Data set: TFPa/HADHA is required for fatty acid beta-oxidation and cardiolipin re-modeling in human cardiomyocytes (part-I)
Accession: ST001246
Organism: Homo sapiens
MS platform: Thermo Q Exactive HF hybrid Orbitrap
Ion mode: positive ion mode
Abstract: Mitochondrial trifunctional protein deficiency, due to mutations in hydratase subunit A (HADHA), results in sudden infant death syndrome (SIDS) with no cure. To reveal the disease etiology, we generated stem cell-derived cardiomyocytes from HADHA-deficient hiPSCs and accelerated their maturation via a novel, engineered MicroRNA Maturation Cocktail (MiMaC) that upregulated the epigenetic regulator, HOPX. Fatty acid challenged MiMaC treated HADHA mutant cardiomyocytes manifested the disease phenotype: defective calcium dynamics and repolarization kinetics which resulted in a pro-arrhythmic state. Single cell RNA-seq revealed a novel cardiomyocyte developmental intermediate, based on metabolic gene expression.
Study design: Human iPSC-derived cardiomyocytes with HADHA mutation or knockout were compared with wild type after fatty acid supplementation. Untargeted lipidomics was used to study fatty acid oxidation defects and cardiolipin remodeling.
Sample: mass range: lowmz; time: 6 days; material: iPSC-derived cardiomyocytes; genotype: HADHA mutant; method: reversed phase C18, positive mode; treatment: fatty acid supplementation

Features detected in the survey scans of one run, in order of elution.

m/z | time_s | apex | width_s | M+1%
191.8819 | 304 | 4.7e5 | 3 | -
625.5183 | 304 | 4.6e5 | 2 | -
192.1381 | 304 | 3.6e5 | 4 | -
130.1612 | 304 | 3.0e5 | 17 | -
186.6436 | 304 | 1.6e5 | 3 | -
853.6419 | 304 | 1.6e5 | 4 | -
224.2008 | 304 | 1.7e5 | 4 | -
232.1194 | 305 | 9.7e5 | 8 | -
191.6398 | 305 | 1.5e6 | 4 | -
784.6946 | 305 | 8.6e5 | 3 | -
770.5874 | 305 | 4.6e5 | 3 | -
180.1593 | 305 | 4.4e5 | 23 | -
191.8961 | 305 | 4.1e5 | 4 | -
790.5590 | 305 | 3.6e5 | 4 | -
304.2147 | 305 | 3.6e5 | 6 | -
796.0752 | 305 | 3.0e5 | 2 | -
186.6393 | 305 | 2.1e5 | 4 | -
788.5970 | 306 | 1.3e6 | 4 | -
191.6453 | 306 | 9.0e5 | 4 | -
214.1010 | 306 | 6.9e5 | 3 | -
132.1382 | 306 | 5.2e5 | 9 | -
191.0702 | 306 | 5.1e5 | 9 | -
738.5038 | 306 | 1.9e5 | 4 | -
828.6224 | 306 | 1.9e5 | 3 | -
166.0975 | 306 | 3.4e5 | 3 | -
129.1021 | 306 | 4.9e5 | 11 | -
770.5091 | 306 | 4.2e5 | 3 | -
124.9997 | 306 | 3.1e5 | 4 | -
759.6144 | 306 | 2.0e5 | 2 | -
445.3673 | 307 | 1.9e6 | 4 | 33
165.0909 | 307 | 1.7e6 | 4 | -
773.5511 | 307 | 5.4e5 | 3 | -
796.5466 | 307 | 4.3e5 | 4 | 58
392.2874 | 307 | 1.8e6 | 15 | -
698.5115 | 307 | 1.2e6 | 4 | 45
144.1746 | 307 | 6.3e5 | 13 | -
517.4852 | 308 | 1.1e6 | 3 | -
655.5655 | 308 | 8.0e5 | 3 | 56
1052.7079 | 308 | 7.3e5 | 3 | 57
531.5007 | 308 | 4.3e5 | 3 | -
194.1174 | 308 | 4.1e5 | 6 | -
167.0338 | 308 | 3.1e5 | 4 | -
121.0283 | 308 | 1.6e5 | 6 | -
216.0950 | 308 | 7.7e5 | 4 | -
200.0737 | 308 | 4.6e5 | 3 | -
188.0547 | 308 | 1.9e5 | 6 | -
158.0230 | 308 | 1.9e5 | 3 | -
198.1437 | 308 | 1.3e6 | 4 | -
478.3888 | 308 | 1.2e6 | 9 | 35
380.2792 | 308 | 1.1e6 | 9 | -
836.5404 | 308 | 9.4e5 | 5 | 56
198.1496 | 308 | 8.6e5 | 4 | -
772.5480 | 308 | 7.8e5 | 4 | -
217.0885 | 308 | 7.2e5 | 4 | -
198.3946 | 308 | 6.5e5 | 3 | -
198.4003 | 308 | 4.2e5 | 3 | -
736.5842 | 308 | 3.8e5 | 3 | -
160.0227 | 308 | 3.5e5 | 5 | -
352.2482 | 308 | 3.5e5 | 6 | -
350.2540 | 308 | 1.7e5 | 6 | -
233.1119 | 309 | 4.3e5 | 2 | -
185.6314 | 309 | 1.9e5 | 3 | -
764.5205 | 309 | 8.5e5 | 4 | 49
265.1434 | 309 | 1.6e5 | 6 | -
214.0774 | 310 | 9.3e5 | 9 | -
156.1131 | 310 | 9.1e5 | 16 | -
187.0615 | 310 | 4.0e5 | 8 | -
822.6008 | 310 | 9.8e5 | 5 | -
796.5217 | 310 | 2.7e5 | 3 | -
325.2202 | 311 | 5.5e5 | 8 | -
195.1573 | 311 | 3.2e5 | 3 | -
187.0574 | 311 | 2.5e5 | 13 | -
301.1407 | 311 | 9.7e5 | 5 | 12
764.5546 | 311 | 8.3e5 | 3 | 44
214.1012 | 311 | 6.5e5 | 3 | -
164.1362 | 311 | 3.8e5 | 9 | -
230.1400 | 311 | 3.1e5 | 4 | -
224.2007 | 311 | 2.0e5 | 3 | -
226.2164 | 311 | 2.0e5 | 8 | -
131.1623 | 312 | 1.9e6 | 13 | -
192.1438 | 312 | 1.2e6 | 4 | -
436.3418 | 312 | 8.3e5 | 7 | -
192.1495 | 312 | 7.7e5 | 4 | -
192.3948 | 312 | 5.7e5 | 4 | -
209.0807 | 312 | 5.7e5 | 11 | -
823.6033 | 312 | 5.0e5 | 5 | -
300.1444 | 312 | 4.3e5 | 9 | -
492.4046 | 312 | 3.9e5 | 5 | -
192.4003 | 312 | 3.8e5 | 5 | -
139.1229 | 312 | 3.4e5 | 7 | -
413.2662 | 312 | 3.3e5 | 3 | -
125.1073 | 312 | 3.0e5 | 2 | -
754.5354 | 312 | 2.8e5 | 3 | -
258.0976 | 312 | 2.5e5 | 2 | -
170.0962 | 312 | 2.3e5 | 9 | -
152.0472 | 312 | 2.3e5 | 3 | -
195.1226 | 312 | 1.9e5 | 7 | -
236.1675 | 312 | 6.0e5 | 8 | -
242.1204 | 312 | 3.6e5 | 6 | -
911.5624 | 312 | 1.5e6 | 3 | 56
915.5956 | 312 | 3.6e5 | 3 | -
655.5651 | 313 | 1.0e6 | 4 | 54
816.5895 | 313 | 8.3e5 | 3 | 58
932.6212 | 313 | 1.2e6 | 4 | 59
198.9040 | 313 | 2.9e5 | 4 | -
157.3849 | 314 | 1.9e5 | 2 | -
198.6477 | 314 | 1.0e6 | 4 | -
198.6535 | 314 | 6.5e5 | 3 | -
124.9997 | 314 | 6.3e5 | 4 | -
732.7071 | 314 | 5.1e5 | 2 | -
198.8986 | 314 | 5.1e5 | 3 | -
579.5348 | 314 | 2.1e5 | 2 | -
675.5145 | 314 | 1.9e5 | 2 | -
183.1487 | 314 | 2.1e6 | 4 | -
183.1540 | 314 | 1.3e6 | 4 | -
732.5316 | 314 | 1.1e6 | 4 | -
726.1957 | 314 | 7.9e5 | 2 | -
737.0801 | 314 | 6.8e5 | 3 | -
886.6308 | 314 | 5.7e5 | 3 | -
183.4045 | 314 | 3.2e5 | 4 | -
731.2455 | 314 | 2.0e5 | 2 | -
202.6463 | 315 | 1.0e6 | 5 | -
236.0738 | 315 | 6.4e5 | 19 | -
202.6522 | 315 | 5.6e5 | 5 | -
756.3975 | 315 | 4.8e5 | 3 | -
202.9027 | 315 | 2.9e5 | 9 | -
166.0975 | 315 | 2.1e5 | 2 | -
746.5097 | 316 | 1.6e6 | 4 | 40
583.5085 | 316 | 7.6e5 | 2 | -
181.3842 | 316 | 6.0e5 | 3 | -
196.1483 | 316 | 1.5e6 | 4 | 15
181.1336 | 316 | 1.5e6 | 4 | -
806.5663 | 316 | 1.4e6 | 4 | -
196.3934 | 316 | 1.3e6 | 4 | -
196.3989 | 316 | 7.8e5 | 4 | -
798.5991 | 317 | 8.1e5 | 4 | -
196.6446 | 317 | 2.5e5 | 2 | -
181.3793 | 317 | 1.1e6 | 4 | -
523.5186 | 317 | 7.9e5 | 4 | -
799.6046 | 317 | 7.9e5 | 2 | -
202.8975 | 317 | 5.6e5 | 5 | -
219.0475 | 318 | 7.4e5 | 2 | -
745.5579 | 318 | 4.4e5 | 3 | 76
216.0917 | 318 | 2.0e5 | 2 | -
214.0775 | 319 | 8.1e5 | 2 | -
236.0738 | 319 | 6.7e5 | 2 | -
304.2140 | 319 | 7.7e5 | 6 | -
159.0109 | 319 | 6.7e5 | 28 | -
734.2062 | 319 | 6.1e5 | 2 | -
232.1194 | 319 | 7.8e5 | 3 | -
187.8830 | 320 | 2.0e6 | 3 | -
772.5225 | 320 | 1.9e6 | 4 | 62
865.5784 | 320 | 1.7e6 | 3 | 51
710.8486 | 320 | 1.4e6 | 4 | -
187.8882 | 320 | 1.2e6 | 3 | -
674.5108 | 320 | 1.2e6 | 3 | -
730.1202 | 320 | 1.0e6 | 2 | -
184.1453 | 320 | 9.5e5 | 4 | -
609.5231 | 320 | 8.6e5 | 2 | -
816.5637 | 320 | 7.4e5 | 2 | -
484.2819 | 320 | 7.3e5 | 2 | -
787.9086 | 322 | 1.1e6 | 5 | -
760.9636 | 322 | 1.6e6 | 4 | -
771.5743 | 322 | 1.3e6 | 1 | -
783.6372 | 322 | 7.6e5 | 2 | -
735.6091 | 323 | 2.1e6 | 5 | -
787.9426 | 323 | 8.7e5 | 3 | -
190.8998 | 324 | 6.2e5 | 3 | -
197.6365 | 326 | 7.3e5 | 3 | -
202.6522 | 327 | 1.3e6 | 4 | -
814.6129 | 327 | 1.1e6 | 3 | -
828.5747 | 327 | 1.0e6 | 4 | -
732.6082 | 327 | 7.2e5 | 4 | -
202.9028 | 327 | 7.1e5 | 4 | -
202.8972 | 328 | 1.2e6 | 4 | -
814.2555 | 328 | 9.0e5 | 5 | -
833.5840 | 328 | 3.7e5 | 2 | -
215.0875 | 328 | 4.6e5 | 3 | -
605.5496 | 328 | 2.0e6 | 7 | -
787.5349 | 328 | 2.0e6 | 3 | -
814.2693 | 328 | 8.6e5 | 4 | -
606.5534 | 329 | 1.3e6 | 3 | -
693.5250 | 329 | 1.1e6 | 4 | -
798.0934 | 329 | 8.8e5 | 2 | -
829.5781 | 329 | 6.0e5 | 2 | -
209.1508 | 329 | 2.3e5 | 2 | -
815.3193 | 329 | 3.4e5 | 7 | -
761.2718 | 329 | 2.8e5 | 3 | -
125.1071 | 329 | 2.4e5 | 6 | -
772.5254 | 330 | 1.9e5 | 3 | -
797.5879 | 330 | 5.9e5 | 7 | -
824.6169 | 330 | 1.5e6 | 4 | 56
785.0865 | 330 | 4.2e5 | 4 | -
279.1498 | 330 | 2.8e5 | 3 | -
192.1392 | 331 | 2.1e5 | 2 | -
812.5419 | 331 | 5.6e5 | 6 | -
818.6065 | 331 | 5.2e5 | 2 | 79
809.0825 | 331 | 4.4e5 | 4 | -
560.5032 | 332 | 1.6e6 | 4 | 48
518.4562 | 332 | 1.6e6 | 4 | 28
